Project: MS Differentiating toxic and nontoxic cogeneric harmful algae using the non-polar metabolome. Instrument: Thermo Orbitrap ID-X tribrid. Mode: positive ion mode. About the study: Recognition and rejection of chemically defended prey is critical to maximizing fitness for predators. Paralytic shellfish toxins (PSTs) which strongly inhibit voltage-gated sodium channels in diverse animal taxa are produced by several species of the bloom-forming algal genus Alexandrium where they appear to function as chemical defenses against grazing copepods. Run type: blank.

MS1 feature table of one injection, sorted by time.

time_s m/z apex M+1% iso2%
205 865.737 1.5e5 65 -
205 514.531 1.2e5 - -
205 399.678 9.7e4 - -
205 487.384 9.0e4 - -
205 456.464 6.4e4 - -
206 882.935 3.6e5 - -
206 736.507 1.9e5 - -
206 526.567 6.6e4 - -
206 352.898 6.5e4 - -
206 576.483 3.0e5 - -
206 494.566 2.0e5 39 -
206 697.549 1.2e5 - -
206 496.509 7.1e4 - -
207 536.588 4.3e5 39 -
207 394.404 2.0e5 - -
207 636.629 1.6e5 - -
207 566.551 5.7e4 - -
207 524.540 5.3e4 - -
208 650.645 1.1e5 - -
208 628.614 5.5e4 - -
208 473.439 7.9e4 - -
208 808.651 6.4e4 - -
208 383.331 5.9e4 - -
209 427.378 1.2e5 36 -
210 447.347 1.4e5 34 -
210 478.447 9.9e4 - -
210 449.360 9.8e4 28 -
210 514.483 8.8e4 32 -
210 626.421 5.9e4 - -
210 444.405 5.8e4 - -
210 534.452 2.9e5 38 9
210 493.408 2.8e5 - -
210 469.329 2.2e5 28 -
210 472.436 2.0e5 - -
210 694.583 9.6e4 46 -
210 506.478 5.8e4 - -
210 548.525 5.3e4 - -
211 548.467 1.8e5 31 -
211 483.402 5.3e4 - -
211 789.706 5.7e4 - -
212 1210.813 1.0e5 82 48
212 225.209 8.7e4 - -
212 894.944 5.6e4 - -
213 778.554 7.9e4 46 -
214 457.419 1.2e5 - -
214 764.538 8.8e4 49 -
214 741.549 6.0e4 55 -
214 764.625 5.6e4 49 -
215 445.413 7.3e4 29 -
216 511.539 1.8e5 18 -
216 495.402 1.4e5 27 -
216 814.619 1.2e5 52 -
216 490.447 8.5e4 44 -
216 313.274 8.4e4 - -
216 528.499 7.5e4 - -
216 518.478 6.1e4 - -
216 388.342 4.9e4 - -
216 951.281 3.8e5 67 52
216 952.301 2.8e5 65 48
216 929.225 1.2e5 55 34
216 679.665 7.6e4 50 -
216 965.297 6.3e4 69 70
216 353.361 4.9e4 - -
217 984.756 7.8e4 54 -
217 532.457 5.6e4 - -
217 540.889 5.4e4 - -
217 510.536 4.9e5 34 7
217 524.551 3.3e5 40 9
217 537.413 1.5e5 26 -
217 352.357 1.1e5 - -
217 650.557 1.0e5 36 -
217 523.556 9.5e4 34 -
218 575.445 1.0e5 - -
219 564.619 1.7e5 35 12
219 725.510 1.2e5 46 -
219 739.526 1.2e5 42 -
219 604.497 9.6e4 - -
219 681.473 7.1e4 50 -
219 958.667 5.6e4 - -
220 703.454 1.9e5 49 -
220 512.504 1.5e5 - -
220 754.562 1.1e5 48 -
220 610.577 7.2e4 61 -
220 564.429 6.6e4 - -
220 569.385 6.5e4 - -
220 553.549 4.7e5 36 8
220 980.680 5.2e4 75 -
221 512.551 2.3e5 35 8
221 433.413 6.0e4 - -
221 959.169 5.1e4 86 -
221 419.316 4.9e4 - -
222 621.586 4.9e5 33 10
222 692.567 4.7e5 48 8
222 697.523 7.4e4 35 -
222 640.587 3.1e5 39 8
222 940.729 1.3e5 51 22
222 459.424 6.9e4 - -
222 720.599 6.6e4 39 -
222 506.420 5.6e4 - -
223 217.105 5.8e4 - -
